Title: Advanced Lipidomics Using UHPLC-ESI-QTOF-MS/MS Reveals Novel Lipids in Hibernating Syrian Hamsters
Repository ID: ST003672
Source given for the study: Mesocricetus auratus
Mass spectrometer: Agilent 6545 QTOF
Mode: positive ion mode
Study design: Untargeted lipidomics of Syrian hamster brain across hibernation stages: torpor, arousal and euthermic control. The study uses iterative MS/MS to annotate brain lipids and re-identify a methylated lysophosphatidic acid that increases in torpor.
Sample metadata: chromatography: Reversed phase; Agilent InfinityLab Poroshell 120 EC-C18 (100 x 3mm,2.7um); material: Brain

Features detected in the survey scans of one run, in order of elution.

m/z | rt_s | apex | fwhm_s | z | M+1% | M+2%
471.288 | 108 | 5.1e2 | 4 | - | - | -
552.293 | 108 | 5.0e2 | 3 | - | - | -
416.325 | 109 | 1.1e3 | 3 | - | - | -
692.412 | 109 | 7.4e2 | 6 | 1 | 41 | -
326.276 | 109 | 5.3e2 | 4 | - | - | -
325.236 | 109 | 7.0e2 | 12 | - | - | -
639.406 | 109 | 6.0e2 | 4 | - | - | -
654.408 | 109 | 8.8e2 | 4 | 1 | 45 | -
618.338 | 110 | 1.4e3 | 4 | 1 | 32 | -
387.322 | 110 | 1.1e3 | 7 | - | - | -
708.443 | 110 | 7.9e2 | 5 | - | - | -
771.392 | 110 | 5.6e2 | 4 | 1 | 51 | -
356.286 | 110 | 5.5e2 | 3 | - | - | -
678.397 | 110 | 5.5e2 | 5 | - | - | -
722.459 | 110 | 1.0e3 | 4 | - | - | -
401.302 | 110 | 6.2e2 | 18 | - | - | -
258.181 | 110 | 5.1e2 | 9 | - | - | -
315.265 | 111 | 9.2e2 | 8 | - | - | -
379.282 | 111 | 4.7e2 | 6 | - | - | -
509.395 | 112 | 1.7e3 | 3 | 1 | 32 | -
468.370 | 112 | 1.6e3 | 4 | 1 | 36 | -
450.358 | 112 | 6.6e2 | 5 | - | - | -
637.385 | 112 | 6.5e2 | 6 | - | - | -
517.399 | 112 | 1.4e3 | 4 | 1 | 32 | -
288.290 | 113 | 1.2e3 | 5 | - | - | -
441.333 | 113 | 1.1e3 | 11 | - | - | -
442.338 | 113 | 9.9e2 | 26 | - | - | -
413.338 | 113 | 6.9e2 | 7 | 1 | 43 | -
452.277 | 114 | 1.2e3 | 3 | - | - | -
924.014 | 114 | 5.4e2 | 193 | - | - | -
162.112 | 114 | 4.8e2 | 13 | - | - | -
682.355 | 115 | 9.5e2 | 5 | - | - | -
236.128 | 115 | 7.9e2 | 38 | - | - | -
507.379 | 115 | 7.1e2 | 5 | - | - | -
386.336 | 115 | 5.2e2 | 4 | - | - | -
386.303 | 115 | 5.1e2 | 3 | - | - | -
668.376 | 115 | 4.6e2 | 9 | - | - | -
394.295 | 115 | 6.9e2 | 6 | - | - | -
443.345 | 115 | 6.0e2 | 13 | - | - | -
471.358 | 115 | 5.2e2 | 4 | - | - | -
700.367 | 115 | 8.0e2 | 6 | 1 | 41 | -
357.300 | 115 | 6.0e2 | 2 | - | - | -
397.295 | 115 | 5.9e2 | 5 | - | - | -
710.461 | 115 | 5.5e2 | 8 | - | - | -
389.302 | 115 | 4.6e2 | 2 | - | - | -
452.348 | 116 | 1.3e3 | 5 | - | - | -
441.284 | 116 | 1.0e3 | 3 | - | - | -
400.346 | 116 | 8.0e2 | 5 | - | - | -
706.427 | 116 | 5.4e2 | 7 | - | - | -
401.347 | 116 | 5.2e2 | 8 | - | - | -
433.360 | 116 | 4.9e2 | 2 | - | - | -
624.387 | 116 | 2.0e3 | 4 | 1 | 35 | -
364.252 | 116 | 1.6e3 | 3 | 1 | 22 | -
449.326 | 116 | 5.0e2 | 4 | - | - | -
786.440 | 116 | 5.6e2 | 6 | 1 | 56 | -
772.425 | 116 | 5.4e2 | 4 | - | - | -
413.305 | 117 | 5.4e2 | 9 | - | - | -
524.334 | 117 | 5.3e2 | 8 | - | - | -
442.362 | 117 | 5.5e2 | 3 | - | - | -
503.382 | 117 | 9.0e2 | 4 | 1 | 53 | -
623.374 | 118 | 7.3e2 | 6 | - | - | -
381.299 | 118 | 6.1e2 | 4 | - | - | -
417.368 | 118 | 4.7e2 | 4 | - | - | -
576.291 | 119 | 1.3e3 | 4 | 1 | 37 | -
383.289 | 119 | 5.6e2 | 17 | - | - | -
622.371 | 119 | 1.8e3 | 5 | - | - | -
590.306 | 119 | 9.1e2 | 3 | - | - | -
650.401 | 119 | 6.5e2 | 5 | 1 | 56 | -
428.383 | 119 | 4.7e2 | 4 | - | - | -
356.287 | 120 | 4.5e2 | 7 | - | - | -
696.452 | 120 | 6.0e2 | 4 | - | - | -
384.296 | 120 | 6.0e2 | 39 | - | - | -
398.373 | 120 | 5.6e2 | 6 | - | - | -
660.384 | 120 | 5.5e2 | 4 | - | - | -
489.368 | 120 | 4.6e2 | 3 | - | - | -
254.138 | 121 | 5.5e2 | 27 | - | - | -
595.361 | 121 | 5.4e2 | 3 | - | - | -
694.438 | 121 | 4.8e2 | 3 | - | - | -
395.277 | 121 | 1.3e3 | 4 | - | - | -
415.352 | 121 | 1.1e3 | 5 | - | - | -
373.296 | 121 | 9.4e2 | 4 | - | - | -
379.282 | 121 | 5.0e2 | 7 | - | - | -
722.386 | 122 | 4.8e2 | 9 | - | - | -
390.321 | 122 | 1.1e3 | 4 | 1 | 39 | -
357.300 | 122 | 7.0e2 | 7 | - | - | -
358.297 | 122 | 5.0e2 | 3 | - | - | -
526.293 | 122 | 8.2e2 | 4 | - | - | -
272.295 | 123 | 5.1e2 | 6 | - | - | -
162.112 | 123 | 4.8e2 | 16 | - | - | -
316.234 | 123 | 5.0e2 | 15 | - | - | -
555.294 | 123 | 6.7e2 | 2 | - | - | -
342.282 | 124 | 6.6e2 | 6 | - | - | -
498.283 | 124 | 6.3e2 | 5 | - | - | -
524.298 | 124 | 6.0e2 | 5 | - | - | -
279.093 | 124 | 5.4e2 | 4 | - | - | -
135.044 | 124 | 5.1e2 | 13 | - | - | -
445.317 | 124 | 6.1e2 | 5 | - | - | -
688.415 | 124 | 5.7e2 | 4 | - | - | -
415.319 | 125 | 1.9e3 | 6 | - | - | -
397.309 | 125 | 8.1e2 | 3 | - | - | -
